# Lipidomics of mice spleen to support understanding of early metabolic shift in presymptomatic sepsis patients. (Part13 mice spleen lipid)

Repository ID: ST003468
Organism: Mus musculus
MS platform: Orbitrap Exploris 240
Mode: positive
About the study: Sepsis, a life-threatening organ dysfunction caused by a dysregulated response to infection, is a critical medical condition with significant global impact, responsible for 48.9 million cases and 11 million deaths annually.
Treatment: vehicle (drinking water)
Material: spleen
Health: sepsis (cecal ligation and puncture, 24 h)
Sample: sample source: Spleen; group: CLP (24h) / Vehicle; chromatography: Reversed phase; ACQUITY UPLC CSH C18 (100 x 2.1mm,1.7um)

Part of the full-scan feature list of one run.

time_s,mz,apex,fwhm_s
485,833.225,9.4e5,7
485,653.125,8.4e5,10
485,225.043,6.3e5,9
485,747.171,4.3e5,6
485,766.492,3.2e5,3
486,341.018,3.9e5,5
486,223.064,3.7e5,20
486,906.607,6.4e5,8
486,912.220,2.9e5,4
486,282.905,2.8e5,61
487,788.519,6.4e5,9
487,797.589,5.4e5,7
487,628.194,3.4e5,5
488,836.609,2.1e5,10
488,440.358,2.0e5,30
488,543.340,1.8e5,8
488,692.559,1.4e6,10
488,214.918,2.8e5,50
488,717.561,1.8e5,4
489,796.585,1.0e6,10
489,580.494,3.0e5,5
489,744.260,2.2e5,8
489,914.291,2.0e5,7
489,616.463,1.8e5,23
489,554.176,1.8e5,31
490,818.194,1.4e6,8
490,877.157,5.3e5,8
490,791.570,4.6e5,10
490,866.247,3.7e5,8
490,396.284,2.8e5,4
490,749.834,2.6e5,5
491,874.161,1.6e6,8
491,879.242,3.3e5,6
491,838.566,2.7e5,8
491,556.442,2.1e5,58
492,817.192,1.7e6,8
492,875.159,1.6e6,8
492,832.582,4.7e5,10
492,819.192,1.2e6,8
492,745.152,4.5e5,5
492,738.504,4.0e5,10
492,761.202,2.5e5,9
493,787.595,6.9e5,12
493,840.587,4.3e5,8
493,1164.137,4.2e5,7
494,792.554,8.3e5,9
494,718.529,7.3e5,10
494,788.556,6.4e5,8
494,807.571,5.7e5,12
494,647.458,3.9e5,7
494,1167.135,3.5e5,10
494,733.556,2.4e5,19
495,747.573,1.9e6,12
495,1220.200,3.2e5,8
495,822.541,2.2e5,11
495,222.112,2.2e5,60
495,822.454,1.8e5,8
495,741.195,9.2e5,9
496,1166.136,4.6e5,9
496,236.168,2.4e5,24
497,770.510,1.8e6,9
497,821.617,5.4e5,13
497,818.279,5.1e5,10
497,1104.171,3.6e5,9
497,854.461,3.3e5,10
497,797.161,2.3e5,7
497,804.264,1.0e6,8
497,786.476,5.5e5,9
498,743.195,5.3e5,9
498,371.240,4.4e5,13
498,832.295,2.1e5,7
499,792.493,4.5e5,9
499,1107.170,2.3e5,9
499,832.477,2.0e5,9
499,910.218,6.0e5,8
499,967.290,2.4e5,7
499,546.486,2.3e5,9
500,524.504,3.4e5,8
501,913.211,2.8e5,9
501,506.493,2.8e5,8
501,968.261,2.1e5,9
501,700.235,1.2e6,8
501,860.617,4.4e5,13
501,969.258,2.2e5,10
505,836.198,2.2e5,13
506,778.538,4.9e5,9
506,839.563,3.3e5,9
507,793.556,4.4e5,9
507,814.560,2.0e6,9
507,836.543,2.2e5,11
508,638.270,1.0e6,7
508,764.521,2.1e5,11
509,792.553,8.2e5,9
509,838.560,7.0e5,10
511,719.578,1.1e6,27
511,796.527,3.4e5,13
512,844.622,2.2e5,9
514,596.169,1.6e6,8
515,823.604,2.7e5,13
517,822.600,4.8e5,14
517,724.528,3.7e5,9
518,779.615,4.0e5,7
518,734.527,2.2e5,8
519,742.575,6.5e5,11
519,790.572,6.1e5,11
520,996.201,3.0e5,9
521,982.185,8.7e5,8
521,880.262,1.9e5,11
521,1010.216,6.3e5,9
521,1075.288,1.9e5,10
522,954.153,1.4e6,9
523,750.543,1.1e6,10
523,700.235,8.5e5,14
523,910.218,3.4e5,12
523,852.230,2.8e5,10
523,875.181,2.7e5,8
523,1076.287,1.9e5,9
525,854.229,2.0e5,11
527,711.566,4.9e5,9
529,768.553,4.4e5,9
529,760.199,2.3e5,9
530,932.622,4.5e5,9
531,766.538,8.3e5,11
531,878.559,2.2e5,10
534,742.538,9.9e5,10
534,1132.201,4.9e5,9
534,800.559,4.4e5,10
535,816.588,2.1e6,12
535,777.562,4.3e5,8
536,797.616,1.8e6,14
536,228.105,1.9e5,56
537,1109.170,3.7e5,9
537,769.497,2.8e5,8
537,801.561,2.7e5,7
537,1147.217,2.2e5,9
537,1104.171,1.8e6,11
537,1160.232,8.2e5,10
537,236.168,2.3e5,13
537,725.615,2.0e5,7
538,886.632,1.3e6,9
538,371.240,5.7e5,12
538,892.432,2.3e5,10
538,1448.048,1.0e6,7
538,762.476,8.7e5,10
538,768.494,6.8e5,9
538,830.462,5.2e5,10
538,848.557,4.4e5,8
538,808.480,3.6e5,8
538,734.612,1.9e5,4
539,832.583,1.5e6,10
539,842.604,3.1e5,7
539,583.508,2.2e5,6
540,798.600,8.5e5,16
541,746.597,1.7e6,13
541,766.573,1.0e6,12
542,753.585,9.6e5,10
542,982.313,6.6e5,6
542,872.556,4.6e5,7
542,1073.234,2.2e5,5
542,242.121,2.0e5,59
542,1045.202,1.0e6,15
542,954.282,5.8e5,7
542,970.295,2.6e5,5
542,1101.267,2.3e5,5
543,928.249,1.1e6,9
543,1047.201,6.9e5,12
543,1475.067,3.1e5,3
543,969.297,2.6e5,6
543,801.162,2.4e5,5
543,331.248,2.1e5,12
543,749.524,1.9e5,3
543,839.624,1.8e5,3
544,892.214,1.1e6,8
544,714.250,8.9e5,9
544,956.280,6.4e5,8
544,747.600,3.8e5,10
544,909.228,3.1e5,5
544,1049.199,2.5e5,5
544,873.561,2.3e5,6
544,706.538,2.1e5,12
544,794.569,2.0e5,3
544,496.421,1.8e5,17
544,856.583,1.7e6,10
544,910.221,3.3e5,10
544,788.485,2.0e5,5
545,891.212,1.1e6,9
545,1458.089,7.2e5,10
545,1460.096,3.2e5,6
545,702.212,2.3e5,6
545,1474.064,2.2e5,7
546,1044.204,1.1e6,14
546,1154.817,3.7e5,7
546,819.524,8.4e5,10
546,424.364,2.0e5,8
547,807.660,7.8e5,8
547,768.553,7.5e5,10
547,1459.091,6.9e5,7
547,787.538,5.8e5,8
547,918.525,5.3e5,11
547,854.517,4.0e5,10
547,239.149,3.3e5,7
547,468.389,3.1e5,20
548,1120.827,1.0e6,7
548,386.762,9.0e5,7
548,886.511,6.9e5,10
548,792.553,6.7e5,10
548,1155.815,4.4e5,6
548,761.533,3.8e5,6
548,526.431,3.1e5,44
548,754.541,1.8e6,9
548,860.615,1.7e6,9
548,1484.103,1.5e6,7
548,757.052,1.4e6,7
548,754.046,1.2e6,9
548,1046.205,1.0e6,13
548,1112.338,9.9e5,6
548,892.535,5.4e5,12
548,793.626,4.5e5,9
548,1048.202,3.9e5,16
548,735.437,3.8e5,6
549,818.523,1.7e6,11
549,745.558,1.3e6,7
549,1146.329,8.4e5,5
549,1490.115,6.6e5,7
549,1123.832,5.8e5,6
549,1479.620,5.4e5,6
549,1488.110,4.6e5,7
549,1162.808,4.5e5,4
549,792.624,3.5e5,10
549,614.483,2.7e5,8
549,788.537,2.3e5,8
550,203.086,8.8e5,12
550,788.038,7.4e5,7
550,1155.321,3.9e5,5
550,824.541,1.4e6,10
550,841.527,6.0e5,12
550,834.498,4.4e5,7
550,558.422,1.9e5,10
551,774.526,1.2e6,10
551,890.530,7.9e5,10
551,1120.321,6.8e5,8
551,822.626,5.3e5,9
551,1128.311,4.7e5,9
551,814.512,4.5e5,10
551,702.212,3.1e5,5
551,780.555,3.1e5,8
551,242.120,2.2e5,5
551,554.175,2.1e5,41
552,792.588,8.2e5,9
552,473.399,7.4e5,9
552,762.032,4.3e5,9
552,961.529,3.2e5,5
553,771.566,2.0e5,9
554,490.425,1.6e6,8
554,518.457,8.9e5,6
554,893.539,8.9e5,10
554,546.488,8.8e5,7
554,594.243,6.4e5,8
554,862.553,2.9e5,10
555,773.616,2.6e5,8
555,474.403,2.4e5,7
555,532.473,3.9e5,7
555,896.186,3.0e5,7
556,927.269,4.0e5,13
556,895.187,3.0e5,7
558,1200.775,2.2e5,9
558,770.062,2.2e5,5
558,1222.848,3.4e5,8
559,1194.817,1.0e6,9
559,1215.747,6.7e5,9
559,777.561,6.6e5,16
559,1236.853,2.0e5,7
559,636.555,1.9e5,7
559,1199.772,2.8e5,9
559,563.466,2.4e5,9
559,766.550,2.2e5,5
560,1223.851,2.6e5,7
561,759.071,1.9e5,7
562,776.559,1.3e6,24
562,728.553,2.1e5,12
564,727.546,8.0e5,10
564,760.239,6.5e5,13
564,944.540,3.9e5,10
564,867.543,3.9e5,10
564,851.557,3.5e5,13
564,778.569,2.3e5,14
564,980.516,2.2e5,15
564,464.748,1.9e5,6
565,399.770,5.4e5,12
565,840.527,3.4e5,11
565,913.529,3.2e5,11
565,829.560,2.1e5,9
565,781.063,1.8e5,5
565,844.537,1.2e6,14
565,834.219,6.8e5,10
565,835.222,6.3e5,8
565,771.574,3.1e5,10
565,834.679,2.5e5,13
566,726.543,1.7e6,10
566,706.574,1.0e6,11
566,850.557,8.4e5,11
566,779.559,7.6e5,8
566,919.557,3.9e5,13
566,917.551,3.2e5,12
566,861.521,2.4e5,5
566,1185.351,2.1e5,5
567,757.621,9.2e5,10
567,783.067,5.8e5,8
567,1107.169,5.2e5,11
567,818.641,4.7e5,10
567,813.550,3.1e5,9
567,945.545,2.4e5,11
567,974.499,2.0e5,12
567,1151.862,2.0e5,7
567,868.547,1.8e5,7
567,880.534,3.0e5,13
567,987.546,2.4e5,11
568,1104.171,7.8e5,9
568,916.548,5.4e5,9
568,912.528,4.6e5,13
568,819.636,4.2e5,11
568,1159.852,2.2e5,8
568,977.515,2.1e5,9
569,730.538,4.3e5,9
569,1160.233,3.0e5,11
569,355.070,2.3e5,9
569,658.511,2.0e5,16
569,985.236,1.9e5,15
569,761.517,7.3e5,13
569,758.623,4.4e5,9
569,1108.168,4.1e5,8
569,828.559,1.9e5,15
569,426.343,1.8e5,70
570,741.193,6.1e5,8
570,970.294,2.7e5,11
571,833.673,4.8e5,12
571,865.267,4.0e5,7
571,798.598,3.5e5,12
571,839.211,2.9e5,9
571,840.210,2.6e5,8
571,841.208,2.5e5,7
571,819.179,3.6e5,9
571,932.205,2.2e5,9
572,846.311,2.0e6,10
572,848.310,1.3e6,10
572,874.343,8.8e5,7
572,891.211,5.8e5,11
572,968.294,3.8e5,11
572,690.263,3.8e5,10
572,299.062,3.3e5,11
572,958.277,2.7e5,9
572,931.202,2.3e5,11
572,948.179,1.9e5,5
573,927.250,2.1e6,10
573,982.311,9.4e5,11
573,860.330,5.8e5,9
573,864.265,4.6e5,8
573,742.195,4.1e5,7
573,801.160,4.0e5,11
573,802.162,3.5e5,10
573,866.268,3.1e5,10
573,859.306,3.1e5,11
573,900.183,2.9e5,9
573,915.117,2.6e5,10
573,845.292,2.6e5,9
573,933.203,2.3e5,9
573,783.637,9.0e5,12
573,803.162,2.9e5,11
573,949.179,2.0e5,8
573,947.179,1.8e5,9
574,847.312,1.7e6,10
574,954.283,8.9e5,10
575,752.559,2.1e6,14
575,922.217,1.2e6,8
575,924.216,9.7e5,7
575,1000.269,5.0e5,9
575,763.548,2.3e5,14
575,936.304,2.3e5,9
577,1044.202,4.9e5,11
577,1048.203,2.0e5,12
577,1046.204,4.4e5,13
577,1101.266,1.8e5,8
578,1002.266,3.8e5,12
578,812.544,3.3e5,13
579,766.538,1.9e5,11
579,596.573,5.8e5,7
579,828.507,2.7e5,12
579,1028.173,2.0e5,8
579,1100.267,1.9e5,9
581,582.555,2.7e5,5
581,1076.029,1.9e5,3
581,225.132,1.8e5,65
581,1098.013,1.1e6,5
581,862.633,8.1e5,14
581,732.590,7.6e5,14
582,576.475,1.9e6,8
582,597.596,4.0e5,8
583,865.641,3.4e5,10
583,425.280,2.4e5,8
583,331.248,2.1e5,16
